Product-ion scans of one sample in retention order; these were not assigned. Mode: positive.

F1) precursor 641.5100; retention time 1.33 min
main peaks [>25%] | 602.022
other peaks [<25%] | 247.930, 266.926, 337.193, 359.913, 389.971, 393.966, 420.979, 455.984, 476.000, 520.001, 521.999, 562.006, 582.006, 603.025, 622.032, 637.981, 641.517

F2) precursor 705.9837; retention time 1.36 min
main peaks [>25%] | 644.011, 705.983
other peaks [<25%] | 224.916, 354.000, 354.792, 380.912, 422.092, 436.005, 455.965, 492.956, 539.990, 602.011, 606.268, 622.039, 645.016, 645.910, 657.982, 685.984

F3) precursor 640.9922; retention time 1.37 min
main peaks [>25%] | 602.028, 641.002
other peaks [<25%] | 269.948, 282.025, 306.999, 313.224, 414.010, 454.884, 471.206, 517.997, 520.012, 520.320, 582.026, 583.011, 601.896, 603.032, 613.312, 622.006

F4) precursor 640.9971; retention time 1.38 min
main peaks [>25%] | 602.028, 641.004
other peaks [<25%] | 126.047, 183.952, 245.074, 304.954, 398.160, 464.199, 508.582, 519.994, 538.004, 559.952, 562.019, 582.014, 591.059, 601.906, 603.025, 615.985

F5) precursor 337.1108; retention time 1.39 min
main peaks [>25%] | 86.105, 116.056, 151.075, 191.144, 209.970, 237.025, 255.151, 261.048, 276.955, 282.137, 289.058, 312.928, 331.181, 335.123

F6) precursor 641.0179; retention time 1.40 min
main peaks [>25%] | 562.018, 601.975, 602.024, 622.014
other peaks [<25%] | 113.074, 203.102, 290.102, 296.920, 300.932, 387.190, 414.953, 442.996, 455.986, 493.458, 508.755, 530.430, 580.179, 637.987

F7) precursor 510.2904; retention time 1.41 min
main peaks [>25%] | 510.294
other peaks [<25%] | 86.104, 126.051, 183.149, 203.102, 215.100, 217.116, 296.147, 302.167, 314.170, 397.210, 398.194, 429.240, 429.513, 430.081, 439.984, 468.481, 485.071

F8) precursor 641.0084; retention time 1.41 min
main peaks [>25%] | 602.016, 641.004
other peaks [<25%] | 270.001, 279.931, 282.046, 292.909, 432.050, 460.657, 485.095, 515.370, 540.001, 542.007, 558.016, 561.987, 582.017, 601.969, 605.006, 637.959

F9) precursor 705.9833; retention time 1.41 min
main peaks [>25%] | 644.012, 645.008, 705.979
other peaks [<25%] | 83.059, 173.009, 184.017, 187.014, 230.883, 312.920, 316.937, 352.988, 381.005, 422.896, 520.010, 602.031, 607.114, 644.947, 685.966

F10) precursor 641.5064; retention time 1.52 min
main peaks [>25%] | 602.022
other peaks [<25%] | 129.942, 145.016, 191.061, 288.935, 309.962, 318.001, 434.993, 455.273, 511.932, 517.201, 518.004, 540.012, 542.003, 576.672, 582.009, 603.040, 619.978

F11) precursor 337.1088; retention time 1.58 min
main peaks [>25%] | 83.051, 84.046, 143.079, 146.997, 159.074, 190.946, 247.065, 250.910, 271.065, 289.095, 300.187, 302.107, 313.116, 328.041, 328.074, 331.215, 335.160, 335.220

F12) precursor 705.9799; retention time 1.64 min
main peaks [>25%] | 602.030, 644.011, 705.980
other peaks [<25%] | 84.912, 84.962, 89.112, 142.016, 268.972, 331.949, 348.655, 351.964, 398.669, 582.013, 603.013, 612.012, 615.348, 622.019, 645.012

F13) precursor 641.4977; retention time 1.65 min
main peaks [>25%] | 602.029
other peaks [<25%] | 229.915, 273.984, 329.092, 334.986, 347.104, 371.973, 394.829, 397.962, 429.165, 436.155, 461.095, 540.004, 562.005, 599.960, 603.036, 619.977, 622.036

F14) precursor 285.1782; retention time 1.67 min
main peaks [>25%] | 142.121, 143.125, 285.175
other peaks [<25%] | 116.069, 161.096, 166.930, 167.013, 186.113, 210.033, 219.997, 229.150, 234.955, 239.065, 239.175, 239.870, 257.026, 280.930, 282.031

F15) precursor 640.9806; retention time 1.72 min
main peaks [>25%] | 429.202, 602.020, 639.344
other peaks [<25%] | 166.991, 189.005, 245.939, 269.973, 310.009, 437.996, 463.154, 483.446, 489.086, 536.904, 539.784, 540.007, 582.018, 603.014, 639.276

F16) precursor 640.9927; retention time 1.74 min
main peaks [>25%] | 424.091, 430.201, 602.027, 639.330
other peaks [<25%] | 268.920, 371.971, 429.199, 439.981, 456.003, 524.251, 526.238, 540.008, 541.289, 562.005, 563.024, 583.820, 603.028, 607.263

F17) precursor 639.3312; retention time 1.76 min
main peaks [>25%] | 602.023, 639.340
other peaks [<25%] | 85.029, 141.104, 210.916, 288.930, 341.403, 350.945, 396.280, 404.169, 424.043, 429.159, 429.197, 455.988, 526.252, 572.959, 582.018, 619.964

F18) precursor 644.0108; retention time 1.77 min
main peaks [>25%] | 644.013
other peaks [<25%] | 122.845, 168.001, 181.986, 183.955, 205.925, 348.000, 350.046, 491.073, 601.965, 602.018, 603.026, 615.325, 637.962, 640.352, 641.001, 641.505, 641.986

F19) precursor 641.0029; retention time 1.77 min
main peaks [>25%] | 602.021, 639.339, 641.001
other peaks [<25%] | 187.141, 204.982, 242.023, 245.954, 269.940, 287.958, 308.097, 393.967, 430.211, 522.020, 526.253, 542.001, 543.030, 582.025, 622.036

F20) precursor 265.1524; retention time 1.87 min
main peaks [>25%] | 116.072, 120.081, 166.086, 265.151
other peaks [<25%] | 117.076, 121.084, 131.051, 137.041, 138.055, 173.089, 177.056, 206.113, 207.063, 214.103, 233.049, 248.162, 260.132, 263.138

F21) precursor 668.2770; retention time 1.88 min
main peaks [>25%] | 622.028
other peaks [<25%] | 138.059, 146.972, 177.047, 206.093, 319.136, 369.108, 391.232, 429.176, 477.986, 484.195, 498.262, 506.182, 519.689, 620.118, 623.022, 640.991, 642.018

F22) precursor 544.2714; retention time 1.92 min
main peaks [>25%] | 491.248, 491.579
other peaks [<25%] | 125.073, 131.080, 159.072, 227.105, 258.156, 317.672, 415.801, 417.713, 421.226, 426.140, 480.019, 491.914, 492.255, 502.263, 531.912, 541.172

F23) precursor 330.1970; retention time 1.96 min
main peaks [>25%] | 86.098, 98.062, 110.070, 156.078, 167.111, 183.147, 211.119, 211.141, 215.135, 225.123, 274.157, 330.195
other peaks [<25%] | 166.117, 184.153, 294.876, 295.188, 312.190, 313.193

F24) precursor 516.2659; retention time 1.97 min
main peaks [>25%] | 288.150, 289.161
other peaks [<25%] | 141.100, 167.033, 183.110, 184.991, 187.102, 244.133, 264.113, 326.975, 346.977, 389.699, 394.094, 397.210, 398.211, 449.184, 497.276, 516.269

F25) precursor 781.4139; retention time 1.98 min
main peaks [>25%] | 187.105, 781.406
other peaks [<25%] | 141.103, 171.110, 181.098, 199.105, 230.121, 231.126, 258.146, 355.196, 367.199, 427.217, 452.759, 553.297, 554.300, 595.310, 622.028, 763.393

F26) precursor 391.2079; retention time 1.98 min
main peaks [>25%] | 171.113, 187.107, 201.123, 229.113, 367.199
other peaks [<25%] | 149.023, 169.128, 181.094, 184.005, 188.106, 199.145, 249.139, 307.989, 342.696, 355.196, 358.009, 367.152, 370.007

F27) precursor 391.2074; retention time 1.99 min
main peaks [>25%] | 187.105, 201.121, 355.196, 367.195
other peaks [<25%] | 124.111, 141.104, 149.020, 150.063, 171.116, 181.098, 188.108, 199.106, 229.117, 263.135, 298.160, 339.002, 343.191, 349.011

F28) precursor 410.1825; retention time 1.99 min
main peaks [>25%] | 410.181
other peaks [<25%] | 139.039, 159.117, 254.085, 308.109, 320.686, 338.123, 338.770, 351.125, 353.653, 358.925, 360.818, 361.144, 369.206, 375.172, 389.999, 405.712, 406.888

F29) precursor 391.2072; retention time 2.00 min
main peaks [>25%] | 187.107, 199.105, 367.195
other peaks [<25%] | 169.100, 171.109, 181.095, 188.111, 200.110, 201.120, 205.113, 229.113, 278.148, 298.153, 309.703, 312.162, 355.194, 367.152, 374.963

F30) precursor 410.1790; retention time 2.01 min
main peaks [>25%] | 410.181
other peaks [<25%] | 140.066, 182.994, 194.988, 221.127, 241.085, 257.097, 296.123, 300.096, 309.670, 320.689, 339.134, 339.214, 341.231, 351.133, 376.670, 377.072, 408.120

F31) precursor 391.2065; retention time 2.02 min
main peaks [>25%] | 187.106
other peaks [<25%] | 141.100, 154.086, 156.102, 171.111, 181.095, 188.110, 199.110, 201.118, 229.117, 239.110, 256.139, 289.140, 338.726, 342.994, 349.017, 355.208, 367.200

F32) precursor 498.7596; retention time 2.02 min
main peaks [>25%] | 159.114, 187.105, 201.123, 217.119, 387.225, 419.726, 420.221
other peaks [<25%] | 87.058, 116.067, 131.082, 160.115, 201.098, 213.086, 217.072, 241.134, 369.213, 420.721, 445.850

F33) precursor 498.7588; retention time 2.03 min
main peaks [>25%] | 116.070, 159.113, 187.110, 201.121, 217.113, 387.224, 419.722, 420.215
other peaks [<25%] | 131.080, 159.068, 199.143, 241.127, 286.173, 316.186, 398.245, 420.738, 484.271, 495.733

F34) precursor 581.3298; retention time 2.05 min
main peaks [>25%] | 213.122, 579.803, 581.334
other peaks [<25%] | 116.067, 145.052, 169.131, 197.107, 209.074, 214.122, 252.131, 266.144, 408.667, 409.241, 465.107, 478.235, 496.210, 540.224, 577.318

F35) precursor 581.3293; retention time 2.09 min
main peaks [>25%] | 213.122, 579.802, 581.331
other peaks [<25%] | 116.070, 141.102, 169.095, 169.127, 204.083, 252.132, 306.159, 359.247, 365.220, 369.207, 395.223, 466.274, 534.622, 577.316, 579.253

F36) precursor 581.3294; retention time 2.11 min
main peaks [>25%] | 213.119, 581.329
other peaks [<25%] | 141.099, 169.098, 169.132, 170.102, 195.109, 267.151, 365.216, 366.227, 369.227, 370.222, 395.223, 409.243, 466.268, 495.760, 510.295, 579.799

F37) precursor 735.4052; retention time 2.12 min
main peaks [>25%] | 371.191, 735.404
other peaks [<25%] | 141.098, 169.090, 169.134, 195.109, 204.086, 266.145, 274.137, 294.176, 337.214, 365.214, 371.134, 372.197, 423.184, 462.279, 622.039, 664.376

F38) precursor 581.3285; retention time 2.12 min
main peaks [>25%] | 141.103, 169.096, 213.122, 266.148, 365.217, 466.270, 581.329
other peaks [<25%] | 169.127, 214.130, 274.082, 294.172, 307.156, 330.085, 337.221, 366.230, 380.054, 574.141, 579.798

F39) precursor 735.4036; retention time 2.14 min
main peaks [>25%] | 371.191, 735.401
other peaks [<25%] | 141.101, 167.119, 169.096, 169.130, 195.109, 266.147, 267.148, 274.138, 275.142, 294.174, 295.177, 337.220, 365.217, 366.221, 372.191, 664.368

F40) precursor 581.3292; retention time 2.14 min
main peaks [>25%] | 213.121, 581.333
other peaks [<25%] | 139.074, 141.104, 169.095, 214.123, 295.190, 337.215, 365.217, 366.231, 369.204, 409.235, 466.264, 467.268, 484.280, 574.764, 578.336, 579.318

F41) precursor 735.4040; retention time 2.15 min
main peaks [>25%] | 371.190, 735.406
other peaks [<25%] | 141.099, 169.095, 169.133, 170.100, 171.111, 177.083, 195.111, 266.149, 274.139, 275.138, 294.178, 337.220, 365.216, 372.194, 462.257, 664.367

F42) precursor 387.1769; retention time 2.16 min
main peaks [>25%] | 387.179
other peaks [<25%] | 96.070, 123.078, 146.061, 155.063, 177.102, 213.077, 217.127, 235.089, 243.931, 272.200, 283.135, 330.112, 331.160, 343.164, 351.664, 355.961, 368.154

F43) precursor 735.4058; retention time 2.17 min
main peaks [>25%] | 371.192, 735.405
other peaks [<25%] | 126.052, 141.101, 169.096, 169.132, 177.087, 195.111, 199.103, 266.146, 274.136, 275.136, 294.173, 337.221, 365.217, 366.218, 372.194, 664.365

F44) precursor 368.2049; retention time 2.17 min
main peaks [>25%] | 141.101, 169.095, 280.162, 294.179, 316.689, 359.197, 365.212
other peaks [<25%] | 76.043, 91.043, 126.053, 161.115, 169.135, 213.126, 266.147, 307.670, 330.686, 353.179, 359.699

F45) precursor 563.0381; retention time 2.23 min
main peaks [>25%] | 293.011
other peaks [<25%] | 168.065, 200.128, 253.993, 272.031, 275.081, 294.012, 295.008, 311.019, 470.945, 544.267

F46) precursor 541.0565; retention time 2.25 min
main peaks [>25%] | 156.010, 271.028
other peaks [<25%] | 169.133, 186.084, 209.059, 210.024, 270.994, 271.133, 272.035, 273.023, 297.051, 372.191, 373.127, 375.114, 404.116, 415.155, 467.703, 514.182

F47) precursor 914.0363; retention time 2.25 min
main peaks [>25%] | 293.013
other peaks [<25%] | 137.049, 168.060, 255.095, 271.031, 293.106, 294.012, 295.006, 311.026, 314.048, 500.874, 542.190, 546.349, 580.006, 609.010, 644.009, 693.560, 750.990

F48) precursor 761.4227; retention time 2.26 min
main peaks [>25%] | 140.069, 315.169, 761.418
other peaks [<25%] | 126.053, 155.077, 156.006, 171.114, 195.113, 204.085, 215.051, 266.186, 314.176, 371.190, 448.245, 515.523, 602.021, 622.030, 757.383

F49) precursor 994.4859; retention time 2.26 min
main peaks [>25%] | 274.138, 294.179, 314.167, 371.190, 630.274, 994.480
other peaks [<25%] | 195.108, 371.155, 372.194, 418.050, 487.250, 497.180, 573.140, 607.338, 631.282, 653.499, 664.362, 673.220

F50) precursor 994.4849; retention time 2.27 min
main peaks [>25%] | 314.168, 994.483
other peaks [<25%] | 204.088, 266.186, 315.173, 366.144, 371.191, 409.210, 442.180, 463.274, 512.812, 607.361, 608.354, 622.035, 624.289, 630.267, 664.375, 681.326

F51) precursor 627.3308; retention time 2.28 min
main peaks [>25%] | 624.032
other peaks [<25%] | 126.052, 129.102, 171.075, 201.123, 243.942, 245.940, 246.920, 369.203, 398.204, 416.212, 456.996, 527.726, 542.011, 614.947, 623.964, 625.039, 627.327

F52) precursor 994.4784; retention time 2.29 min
main peaks [>25%] | 217.116, 294.181, 314.170, 607.341, 608.347, 664.366, 681.325, 994.482
other peaks [<25%] | 195.115, 204.085, 242.077, 371.198, 372.198, 389.104, 631.282, 639.233, 682.326, 760.609

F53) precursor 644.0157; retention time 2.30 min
main peaks [>25%] | 644.012
other peaks [<25%] | 186.073, 204.095, 292.108, 308.206, 360.074, 455.982, 474.514, 518.018, 522.240, 540.009, 581.998, 589.308, 593.670, 595.648, 602.019, 641.001, 641.501

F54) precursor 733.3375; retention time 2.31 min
main peaks [>25%] | 169.096, 371.193
other peaks [<25%] | 195.110, 199.103, 274.086, 274.139, 294.171, 314.163, 365.212, 372.193, 393.158, 411.246, 423.221, 514.550, 551.148, 607.349, 622.031, 664.293

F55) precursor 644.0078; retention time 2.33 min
main peaks [>25%] | 644.013
other peaks [<25%] | 149.060, 204.087, 351.960, 389.027, 393.977, 455.986, 459.982, 518.006, 562.011, 579.956, 588.257, 597.965, 602.030, 603.042, 641.004, 641.487, 642.370

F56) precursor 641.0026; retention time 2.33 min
main peaks [>25%] | 602.022, 641.003
other peaks [<25%] | 138.053, 181.044, 201.128, 204.085, 204.969, 256.935, 267.930, 332.977, 340.374, 362.974, 373.956, 455.991, 517.260, 532.734, 579.948, 603.005

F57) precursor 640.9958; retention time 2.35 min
main peaks [>25%] | 215.138, 602.025, 641.003
other peaks [<25%] | 95.005, 116.067, 126.051, 173.134, 186.964, 299.978, 345.983, 384.850, 413.241, 518.001, 542.005, 545.700, 579.929, 600.983, 603.022

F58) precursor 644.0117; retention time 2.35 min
main peaks [>25%] | 641.012, 644.011
other peaks [<25%] | 203.106, 204.085, 215.134, 344.160, 354.958, 378.678, 383.188, 413.244, 542.013, 599.830, 602.023, 603.028, 637.972, 641.334, 641.487, 642.024

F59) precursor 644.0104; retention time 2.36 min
main peaks [>25%] | 644.011
other peaks [<25%] | 144.065, 171.116, 215.135, 393.970, 414.236, 427.215, 517.994, 542.009, 553.139, 555.202, 602.025, 603.021, 641.009, 641.338, 641.503, 642.009, 642.359

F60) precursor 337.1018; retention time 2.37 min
main peaks [>25%] | 337.103
other peaks [<25%] | 86.097, 129.100, 131.032, 159.093, 220.978, 235.144, 257.255, 287.113, 287.773, 288.061, 296.160, 306.176, 307.003, 313.193, 319.117, 331.211, 335.171

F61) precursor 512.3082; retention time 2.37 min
main peaks [>25%] | 199.104, 298.173, 397.240, 512.307
other peaks [<25%] | 116.070, 169.131, 171.111, 172.112, 197.129, 213.119, 215.136, 252.168, 296.194, 299.177, 369.243, 398.243, 411.258, 510.284

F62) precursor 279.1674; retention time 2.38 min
main peaks [>25%] | 86.098, 279.168
other peaks [<25%] | 83.089, 87.092, 97.103, 120.079, 150.058, 161.033, 169.025, 191.027, 193.138, 198.852, 202.105, 222.942, 236.922, 249.079, 263.238, 274.988

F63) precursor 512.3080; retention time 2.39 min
main peaks [>25%] | 397.242, 512.307
other peaks [<25%] | 116.072, 169.134, 171.111, 197.125, 199.106, 199.140, 213.120, 215.139, 245.114, 280.162, 296.195, 298.174, 299.181, 314.174, 369.262, 398.247

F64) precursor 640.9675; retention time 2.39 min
main peaks [>25%] | 215.142, 580.815, 582.017, 602.017, 603.016
other peaks [<25%] | 186.966, 187.978, 232.923, 306.111, 332.909, 350.239, 392.898, 523.040, 535.133, 540.801, 541.701, 554.091, 562.011

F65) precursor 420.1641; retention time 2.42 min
main peaks [>25%] | 151.039, 287.094, 305.097, 306.105
other peaks [<25%] | 123.047, 139.047, 158.113, 165.049, 196.139, 201.123, 242.035, 284.202, 341.140, 371.027, 378.700, 381.046, 414.002, 420.163

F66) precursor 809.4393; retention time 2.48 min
main peaks [>25%] | 215.135, 809.445
other peaks [<25%] | 171.112, 181.095, 199.112, 204.083, 229.115, 296.151, 326.165, 367.196, 368.198, 383.226, 427.216, 536.820, 547.872, 581.323, 622.034, 644.009

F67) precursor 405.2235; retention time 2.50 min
main peaks [>25%] | 169.094, 171.114, 199.110, 201.119, 215.136, 229.123, 367.197
other peaks [<25%] | 130.064, 168.994, 169.076, 169.181, 181.097, 209.090, 220.038, 291.166, 296.160, 339.211, 383.235

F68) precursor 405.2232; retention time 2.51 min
main peaks [>25%] | 215.136, 229.117
other peaks [<25%] | 141.098, 151.038, 155.116, 169.094, 171.109, 181.095, 184.099, 199.105, 201.123, 216.139, 270.140, 271.097, 291.167, 367.198, 368.200, 401.190

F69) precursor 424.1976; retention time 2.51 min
main peaks [>25%] | 424.197
other peaks [<25%] | 85.030, 184.001, 203.094, 204.043, 210.087, 215.141, 217.004, 248.093, 288.125, 306.065, 310.151, 321.153, 339.211, 353.965, 377.022, 379.136, 412.050

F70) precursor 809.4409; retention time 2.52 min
main peaks [>25%] | 215.136, 809.439
other peaks [<25%] | 171.110, 181.098, 199.105, 201.123, 216.139, 229.111, 252.129, 296.157, 339.198, 349.187, 367.197, 368.195, 383.226, 581.345, 595.307, 644.009

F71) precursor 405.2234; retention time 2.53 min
main peaks [>25%] | 215.137, 216.147, 229.117, 367.192
other peaks [<25%] | 97.082, 105.069, 141.100, 154.113, 181.097, 194.087, 199.106, 201.119, 203.884, 204.972, 209.085, 291.165, 368.205, 405.218

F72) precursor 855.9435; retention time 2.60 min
main peaks [>25%] | 169.095, 274.134, 371.197, 372.189
other peaks [<25%] | 126.056, 170.101, 249.042, 365.218, 369.213, 396.052, 455.068, 559.145, 576.733, 622.036, 739.091, 779.893, 789.954, 849.823

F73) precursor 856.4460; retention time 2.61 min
main peaks [>25%] | 371.192
other peaks [<25%] | 144.064, 167.111, 199.106, 256.133, 274.138, 275.138, 337.223, 365.222, 372.189, 492.545, 622.032, 659.095, 664.372, 683.278, 749.868, 771.467, 856.438

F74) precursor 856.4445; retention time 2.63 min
main peaks [>25%] | 371.189
other peaks [<25%] | 126.063, 274.139, 294.179, 314.165, 365.207, 366.222, 369.229, 372.156, 372.196, 546.764, 552.232, 622.030, 623.044, 655.302, 665.372, 671.344, 683.304

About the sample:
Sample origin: Homo sapiens
Instrument: impact
Study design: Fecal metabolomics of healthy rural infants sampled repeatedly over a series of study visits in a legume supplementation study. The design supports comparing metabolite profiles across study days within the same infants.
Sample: material: feces; extract: ethanol-water (9:1); clinical group: healthy; time: day 2; method: C18 reverse phase, ESI positive, Maxis Impact HD
Project: Malawi Legume Study
Tags: Stool, metabolomics
Accession: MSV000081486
